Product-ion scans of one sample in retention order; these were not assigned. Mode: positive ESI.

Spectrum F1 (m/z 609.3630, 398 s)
109.100	33
146.063	66
199.129	31
296.230	36
303.162	31
312.287	32
331.142	35
338.754	28
391.102	30
397.316	35
404.145	33
420.216	30
435.200	29
445.313	30
448.095	29
452.302	31
501.887	34
510.401	32
518.436	100
526.108	28
542.208	57
563.350	63
566.303	57
570.333	43
588.960	30
591.390	33
592.290	59
593.185	37

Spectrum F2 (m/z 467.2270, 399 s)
110.060	36
114.094	41
153.137	28
162.147	98
184.184	31
185.136	47
204.172	44
209.164	58
223.095	31
249.192	34
253.138	55
265.106	28
266.214	32
267.075	30
281.131	86
322.247	26
329.220	30
345.192	75
361.296	28
372.971	34
387.114	31
420.307	34
423.214	47
438.240	62
438.738	54
449.132	31
458.253	77
459.256	100

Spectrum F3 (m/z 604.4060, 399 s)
123.124	9
133.084	8
143.111	4
154.091	4
167.086	9
175.134	11
176.081	6
329.136	6
388.290	6
395.329	9
403.812	6
425.108	4
440.336	6
507.391	9
508.169	7
518.837	5
541.116	4
542.431	6
545.307	7
559.279	7
572.313	4
577.323	9
586.162	6
604.412	100

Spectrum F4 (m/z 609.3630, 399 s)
130.063	37
151.119	61
221.085	30
257.844	34
262.191	35
303.172	77
304.171	100
328.157	37
335.175	32
361.809	27
362.677	40
367.960	35
429.257	27
431.255	29
439.297	42
452.384	100
466.951	37
474.773	35
522.308	27
529.320	60
557.294	68
558.388	37
577.279	28
591.188	36
592.312	58
600.712	42
600.749	31

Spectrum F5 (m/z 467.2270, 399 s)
99.045	37
114.090	57
124.045	39
124.898	26
133.085	34
199.109	27
218.116	31
228.167	35
239.100	35
253.131	92
254.140	37
261.978	25
281.120	52
281.131	42
329.154	33
361.790	31
367.261	45
387.247	49
388.328	28
438.224	27
438.736	35
444.684	30
445.264	34
452.367	36
458.246	100
458.752	55
459.258	29
467.226	34

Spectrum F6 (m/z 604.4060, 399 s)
103.045	36
117.093	60
133.083	23
133.090	29
175.136	100
176.146	23
187.139	17
188.114	43
209.173	29
233.168	17
239.143	23
239.159	22
265.109	31
283.166	29
284.192	29
305.157	20
340.317	44
351.154	23
352.274	18
397.306	50
412.247	17
462.231	26
540.139	22
544.941	28
559.280	18
559.337	18
564.904	17
595.832	22

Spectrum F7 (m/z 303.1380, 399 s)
85.051	23
97.035	27
107.084	38
107.092	23
119.017	38
145.045	30
148.974	20
156.069	24
162.118	21
169.113	21
173.022	33
181.093	100
181.128	47
193.057	28
204.173	22
207.102	21
216.232	30
220.939	33
221.082	60
221.096	21
222.109	30
222.149	41
222.170	48
223.157	32
245.217	24
285.167	64
289.189	23
299.333	21

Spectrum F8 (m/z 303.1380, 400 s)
105.042	14
107.087	16
110.064	21
122.072	33
124.112	14
125.097	61
128.061	37
134.097	27
139.035	14
147.119	18
149.018	15
151.072	19
155.062	25
155.112	42
176.079	17
177.054	22
179.091	34
181.119	17
194.082	18
217.096	15
220.885	24
221.092	100
222.145	21
222.155	58
225.164	27
257.050	16
257.180	17
286.259	15

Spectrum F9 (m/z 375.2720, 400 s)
165.136	2
193.135	36
211.145	40
275.214	4
293.223	100
294.223	10
294.234	7

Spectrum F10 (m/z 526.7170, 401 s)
105.074	22
114.085	24
114.095	46
159.003	27
173.132	21
191.147	18
196.173	32
201.057	19
267.114	27
305.231	17
311.051	16
353.186	20
393.202	30
394.827	37
398.305	26
407.093	32
424.212	18
455.198	30
481.083	100
481.098	75
482.081	25
482.097	24
482.272	24
506.239	17
506.720	58
507.227	26
509.298	46
510.264	38

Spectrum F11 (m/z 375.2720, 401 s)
193.134	33
194.138	2
211.144	38
275.214	4
293.222	100
294.226	11

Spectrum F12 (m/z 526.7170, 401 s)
89.061	18
95.084	28
114.091	32
129.054	19
223.069	25
242.133	20
246.155	17
257.094	27
261.027	35
268.723	15
299.096	18
301.254	17
306.119	22
312.199	19
392.189	38
407.082	16
412.697	24
414.322	20
430.320	20
469.735	16
472.260	17
481.089	100
491.265	19
498.283	19
506.214	32
506.231	45
506.713	27
506.729	19

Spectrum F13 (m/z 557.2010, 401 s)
133.090	12
184.084	20
195.064	22
195.077	19
231.069	26
276.093	13
281.103	90
299.112	47
367.140	77
371.179	15
372.082	12
380.306	14
385.145	98
385.159	37
405.181	12
414.156	15
417.218	28
443.195	13
453.177	100
454.178	20
459.169	13
459.276	25
471.182	23
493.143	24
496.359	12
517.303	15
536.812	30
539.283	12

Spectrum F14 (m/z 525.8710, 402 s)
70.079	40
85.033	38
114.090	100
166.121	24
207.074	24
228.152	34
228.165	64
229.076	31
246.148	22
249.202	24
280.197	21
283.240	33
308.174	28
320.906	51
322.254	21
325.259	22
351.185	20
378.304	23
397.309	47
402.112	27
425.367	20
443.203	27
463.253	22
490.338	26
495.130	24
498.238	45
500.268	30
508.287	22

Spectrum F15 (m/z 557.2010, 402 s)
69.033	27
117.090	22
187.142	19
238.089	34
252.128	18
260.126	19
281.093	47
281.106	61
282.099	29
315.113	19
338.159	27
340.753	32
367.139	100
368.142	26
370.294	45
385.146	41
385.163	44
453.165	35
453.362	23
471.184	21
472.192	47
477.261	28
481.221	20
496.332	44
501.729	40
501.766	29
540.212	25
540.336	22

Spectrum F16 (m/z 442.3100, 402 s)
59.049	17
59.055	25
99.049	8
114.091	11
117.092	100
118.092	12
133.094	9
144.989	12
163.151	10
175.127	18
175.136	8
180.113	8
180.134	8
192.036	15
207.024	13
209.051	12
246.144	23
246.165	23
249.058	10
249.226	10
251.134	8
255.129	9
319.011	12
333.139	11
360.182	8
384.209	19
424.289	12
425.242	17

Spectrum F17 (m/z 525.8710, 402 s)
104.113	27
114.093	100
129.056	28
141.060	29
149.090	34
195.188	27
207.066	34
221.128	45
228.160	77
265.122	49
276.730	27
283.242	48
305.160	28
307.165	28
319.195	27
320.899	25
346.248	28
369.683	64
397.308	70
409.237	43
418.029	25
435.147	30
467.357	40
481.083	31
484.739	35
509.289	36
509.316	48
511.591	34

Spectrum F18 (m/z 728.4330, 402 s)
89.057	13
89.064	20
121.068	25
131.069	14
133.087	85
147.078	8
147.091	9
165.092	71
177.112	18
177.118	21
191.110	12
209.115	24
209.126	25
211.131	11
221.150	9
253.143	10
265.159	14
309.198	11
407.114	14
408.114	15
486.271	9
504.323	10
561.082	8
657.340	8
711.416	39
712.416	19
712.446	14
728.438	100

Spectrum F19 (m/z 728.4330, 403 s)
100.089	18
117.058	15
121.063	20
121.071	30
131.068	18
133.086	100
133.096	23
134.095	28
165.091	67
165.099	55
170.163	15
177.109	45
192.120	17
209.121	17
237.161	15
265.171	17
279.132	13
400.964	15
407.124	25
486.321	24
527.312	15
628.470	16
693.358	17
697.401	16
710.361	16
711.410	49
711.433	34
721.021	19

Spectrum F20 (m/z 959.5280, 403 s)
141.027	4
145.053	3
147.071	4
273.103	5
323.091	3
421.350	6
439.361	100
440.365	23
457.354	6
457.371	17
458.380	3
475.372	13
475.391	8
476.376	6
597.365	3
615.392	11
616.389	4
621.436	6
632.390	3
633.385	6
633.407	6
634.404	6
651.395	4
651.422	6
652.418	5
675.374	3
848.534	5
959.527	6

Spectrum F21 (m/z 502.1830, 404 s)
91.059	30
109.037	12
155.978	8
158.161	13
210.083	8
210.928	9
220.092	11
236.943	11
242.947	11
259.138	8
278.143	11
279.144	8
296.979	7
306.109	12
309.260	10
319.014	10
320.273	8
321.199	16
331.113	68
332.118	31
339.270	10
366.093	15
403.101	100
404.105	17
406.331	14
437.217	7
437.315	8
444.167	9

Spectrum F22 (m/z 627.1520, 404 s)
150.023	8
189.056	8
207.068	18
207.080	5
229.047	44
250.213	7
265.110	100
266.109	7
271.097	10
296.252	5
305.104	11
349.178	5
396.280	5
407.138	5
421.122	7
423.119	6
445.108	5
472.845	6
485.149	10
496.218	6
518.745	13
546.210	5
568.729	8
594.327	5
597.303	5
598.343	6
606.303	8
609.316	6

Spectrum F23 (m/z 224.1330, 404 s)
77.041	5
84.964	11
94.946	6
95.051	9
97.061	7
97.969	100
98.058	7
101.948	8
110.075	10
113.947	14
117.074	6
121.072	6
123.019	8
124.897	16
133.106	6
136.005	6
142.904	6
145.105	8
146.995	5
153.025	6
153.066	7
159.046	6
166.079	6
168.076	14
176.061	5
181.092	8
197.106	5
209.116	9

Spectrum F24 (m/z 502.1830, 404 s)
89.068	27
131.059	43
176.108	23
196.181	35
207.077	22
215.930	30
220.186	26
228.159	39
241.163	28
297.906	30
303.170	22
305.095	62
331.113	90
331.129	87
335.034	23
379.012	27
393.206	25
401.200	23
403.090	90
403.106	90
403.126	100
404.090	52
404.118	28
441.138	29
467.143	26
480.761	30
493.251	28
494.251	30

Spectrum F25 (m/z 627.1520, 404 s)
207.060	14
207.067	43
229.036	17
229.048	99
243.089	22
265.104	100
293.218	13
300.156	13
325.243	12
341.152	23
349.201	25
364.125	16
441.229	19
446.307	13
452.472	12
498.739	19
501.875	15
509.180	12
545.299	21
549.579	15
579.091	23
590.790	14
591.279	14
602.953	12
606.412	35
609.169	47
609.266	20
619.324	29

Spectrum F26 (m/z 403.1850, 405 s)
100.115	40
101.064	42
109.101	36
125.994	31
133.102	44
149.030	33
161.997	30
165.104	52
219.036	39
225.193	34
245.137	37
251.888	42
253.125	30
269.087	54
277.155	62
297.084	30
304.093	31
315.177	46
317.130	49
322.213	34
332.223	37
334.260	49
340.230	37
344.276	53
346.213	32
363.178	100
385.185	34
386.234	43

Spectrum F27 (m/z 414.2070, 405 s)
79.059	6
97.106	13
121.102	10
125.095	9
153.144	7
155.984	8
170.131	9
176.157	7
187.153	8
193.089	7
210.151	11
214.179	7
260.114	8
267.180	10
268.072	7
281.105	7
287.186	8
290.079	6
315.151	100
319.191	7
327.735	10
337.189	6
339.154	7
349.177	8
349.197	9
349.269	6
373.203	24
375.239	7

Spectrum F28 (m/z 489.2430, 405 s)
105.991	39
135.121	74
143.120	62
164.077	36
195.104	36
196.176	53
217.123	35
239.097	47
282.167	100
308.191	50
319.117	36
326.084	43
329.211	35
335.108	53
361.012	93
376.267	50
376.712	36
418.052	35
423.784	57
445.187	40
448.743	35
458.278	60
460.244	65
460.746	89
467.265	68
472.385	49
480.280	36
481.051	58

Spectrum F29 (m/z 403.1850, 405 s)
78.040	44
89.060	38
97.024	67
114.098	79
158.107	39
161.136	45
185.047	38
191.020	47
201.067	50
211.040	38
212.174	64
213.021	44
244.120	42
256.858	38
273.168	48
275.143	82
287.025	100
291.202	42
303.182	41
303.218	47
313.193	44
326.147	39
345.169	42
345.209	38
348.203	39
377.222	73
385.291	71
386.217	66

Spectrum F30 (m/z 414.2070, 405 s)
77.038	8
93.078	6
125.096	9
145.135	7
149.022	11
162.089	6
196.168	7
196.183	8
215.135	9
227.087	7
235.190	12
241.157	6
246.899	8
259.146	6
297.139	9
305.156	6
309.271	11
315.148	100
329.276	6
332.131	8
332.202	6
333.867	6
336.956	6
356.158	11
373.212	16
383.201	7
396.337	7
397.317	9

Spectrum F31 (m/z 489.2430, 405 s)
101.020	20
143.108	22
151.083	19
155.070	22
172.156	19
209.161	18
213.142	23
233.157	20
259.139	33
265.109	19
276.130	34
303.170	21
312.144	33
318.238	33
318.265	28
332.187	22
349.105	34
359.076	36
364.272	21
367.129	27
369.199	23
446.947	20
448.252	31
460.244	28
468.727	19
480.271	100
480.767	29
481.277	28

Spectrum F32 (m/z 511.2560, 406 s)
149.024	34
189.057	2
189.104	6
207.066	41
208.071	9
231.137	2
247.052	2
265.109	100
266.112	11
267.114	2
287.073	2
287.091	8
408.769	3
451.270	4
453.138	7
469.046	4
482.249	4
482.265	7
482.758	4
493.328	3
502.277	10
503.280	4

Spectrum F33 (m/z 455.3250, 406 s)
81.070	28
107.088	26
109.107	71
119.081	33
121.100	23
163.117	25
171.126	67
175.149	26
176.057	29
214.163	25
215.177	25
239.174	33
277.232	24
369.193	24
372.101	23
373.158	37
374.196	28
374.231	25
395.094	25
411.212	31
415.170	25
415.230	26
419.338	29
420.335	26
425.343	66
426.350	27
437.320	37
437.353	100

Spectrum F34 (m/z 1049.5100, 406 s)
280.124	25
287.060	100
587.112	37
675.466	50
691.212	34
699.059	33
733.785	32
747.290	37
765.268	28
838.904	28
864.200	32
943.508	29
943.832	30
952.778	30
962.453	38
963.354	30
988.537	39
1008.283	26
1009.429	26
1013.526	26
1015.583	28
1018.204	33
1018.762	26
1019.576	29
1028.754	26
1031.967	41
1040.490	39
1043.135	28

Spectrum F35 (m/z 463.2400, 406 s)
93.072	81
114.090	64
147.092	60
210.157	31
213.191	59
217.131	44
254.087	82
273.201	95
277.149	31
297.023	43
305.143	29
313.276	30
316.109	34
321.216	33
323.145	46
326.149	37
353.283	31
358.126	46
371.073	31
373.299	29
375.022	31
389.883	38
405.240	36
417.258	42
422.170	30
423.226	31
441.268	100
445.274	41

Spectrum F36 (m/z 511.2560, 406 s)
149.024	32
150.026	2
207.064	20
208.073	3
247.060	4
265.107	100
266.109	13
266.123	4
287.089	6
287.098	2

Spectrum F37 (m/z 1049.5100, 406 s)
494.781	5
522.385	5
595.241	5
621.021	5
628.892	6
629.298	6
660.705	5
670.307	5
670.331	5
677.354	6
714.258	6
740.177	5
741.294	8
803.442	8
866.839	7
886.945	5
888.384	5
895.962	5
949.493	5
952.447	5
968.534	8
986.931	11
1015.486	5
1018.486	5
1030.708	6
1031.919	9
1041.466	7
1049.517	100

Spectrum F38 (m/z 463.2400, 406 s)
90.065	20
114.095	100
138.085	37
141.096	35
148.123	23
182.037	20
182.163	20
193.089	71
204.107	35
210.153	45
210.955	20
221.128	29
234.124	29
235.177	26
236.119	21
253.084	23
272.141	26
273.115	26
319.161	26
341.253	26
364.165	25
381.094	29
381.151	29
382.077	28
390.023	22
402.272	31
409.842	63
423.181	20

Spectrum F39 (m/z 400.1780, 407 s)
65.046	74
100.117	28
117.054	26
117.068	36
129.053	27
135.036	100
139.072	26
159.096	71
166.081	43
183.040	30
184.173	49
185.048	26
190.071	36
235.094	37
254.144	42
264.037	53
297.102	36
302.130	27
303.269	60
305.140	30
318.176	46
318.262	45
319.249	38
325.147	27
334.170	66
342.104	29
342.213	34
360.196	54

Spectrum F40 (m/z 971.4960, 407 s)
147.064	4
163.059	3
305.087	3
323.098	2
411.301	5
451.321	42
452.326	13
469.332	100
470.336	27
487.346	3
627.352	21
628.356	8
633.401	4
645.365	8
646.372	2
663.364	3
664.380	3
825.433	9
826.424	4

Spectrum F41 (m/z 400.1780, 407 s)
89.057	32
94.988	23
125.095	37
137.068	47
143.087	42
151.117	44
152.047	25
166.123	28
182.087	24
219.168	60
220.187	82
225.094	24
235.064	26
237.120	24
237.151	29
241.096	29
256.149	39
297.124	26
297.143	37
302.124	24
303.154	24
309.116	26
319.256	100
327.236	24
331.056	24
356.057	24
359.212	42
368.183	30

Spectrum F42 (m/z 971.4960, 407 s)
147.065	2
305.089	3
309.128	4
411.281	2
439.321	2
451.321	41
452.323	9
469.332	100
470.337	25
627.355	21
628.359	7
645.364	7
646.360	3
663.364	2
825.430	10
826.439	5

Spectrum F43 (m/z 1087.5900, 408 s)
129.062	6
146.063	7
163.061	8
173.158	6
207.182	7
227.096	7
321.079	8
339.090	10
406.362	6
423.365	85
424.354	8
424.381	10
441.376	100
442.373	22
567.398	7
581.384	40
582.387	8
585.401	11
599.398	21
743.437	7
744.442	6
780.467	12
941.494	13
941.530	12
942.502	9
942.528	11
1023.578	6
1087.576	7

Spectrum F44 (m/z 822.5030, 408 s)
89.066	16
99.039	18
99.046	100
117.057	17
131.073	15
143.110	21
161.082	22
205.101	25
221.140	16
249.139	17
275.184	21
425.228	14
435.261	14
469.973	16
513.307	25
596.926	14
598.156	17
606.162	19
676.342	22
741.707	17
779.427	17
801.615	16
805.365	18
805.481	80
805.505	48
806.486	67
807.331	16
822.491	60

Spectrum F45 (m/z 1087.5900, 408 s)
129.054	7
147.064	6
165.074	5
212.189	6
291.157	6
309.120	17
405.350	5
405.363	8
406.361	6
423.364	51
424.374	8
425.349	6
441.363	21
441.382	100
441.415	7
442.380	18
581.384	15
582.390	7
585.427	28
599.386	23
761.414	5
780.470	5
913.046	6
935.303	5
941.492	5
941.529	11
996.434	9
1052.417	7

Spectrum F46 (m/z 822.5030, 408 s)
99.042	34
99.048	15
113.098	13
117.055	15
133.086	19
133.094	7
177.107	8
177.113	14
247.116	12
275.186	18
319.213	17
425.250	19
431.737	8
453.270	12
513.298	10
556.291	7
582.221	10
585.332	9
592.268	10
611.380	13
653.936	11
702.941	9
718.407	10
803.790	8
805.478	100
806.470	17
806.496	30
822.503	64

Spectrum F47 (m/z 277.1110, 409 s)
77.043	18
81.067	29
83.086	13
95.002	25
123.120	37
135.085	29
152.078	23
156.182	19
164.078	18
166.995	13
176.053	13
179.148	24
193.046	16
193.110	23
195.068	14
197.049	19
199.014	13
201.049	100
202.964	17
211.115	18
215.140	17
228.058	13
232.088	22
237.076	15
241.190	20
246.122	13
249.123	15
263.162	54

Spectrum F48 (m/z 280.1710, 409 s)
77.041	14
91.055	9
95.057	8
110.000	15
121.109	7
123.044	7
123.087	12
130.036	10
135.081	10
135.119	11
139.014	10
140.966	8
147.095	11
150.131	7
168.102	8
175.053	12
201.049	48
202.054	100
202.065	17
203.099	11
204.106	12
220.117	11
236.137	14
241.018	7
250.152	11
264.175	10
265.189	10
278.191	7

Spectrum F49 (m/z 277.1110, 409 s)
81.070	60
91.060	40
93.072	54
95.087	55
106.884	32
107.085	29
117.072	61
120.973	29
130.076	54
133.098	43
133.110	36
135.022	32
144.045	38
159.130	35
171.074	31
177.047	30
180.114	65
199.029	28
201.051	100
202.154	33
207.042	28
218.122	52
231.126	64
237.145	42
248.149	29
249.151	29
249.164	38
263.162	68

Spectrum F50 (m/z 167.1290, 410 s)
57.067	4
69.037	12
77.042	15
80.047	4
84.960	100
111.079	5
111.089	10
112.086	6
123.078	6
125.099	6
127.051	19
127.058	21
139.052	5
139.060	8
152.063	9
165.065	11
165.072	10

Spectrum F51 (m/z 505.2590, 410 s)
149.023	60
149.030	23
189.051	3
207.067	63
265.108	100
265.131	3
276.155	2
318.768	3
447.284	2
447.390	3
458.042	4
505.262	22

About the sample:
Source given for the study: cover crops
Preparation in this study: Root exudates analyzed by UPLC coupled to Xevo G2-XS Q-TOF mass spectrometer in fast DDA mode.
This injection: material: root exudate
Study: CoverCrop RootExudates LCMS/MS DDA
Keywords: cover crops
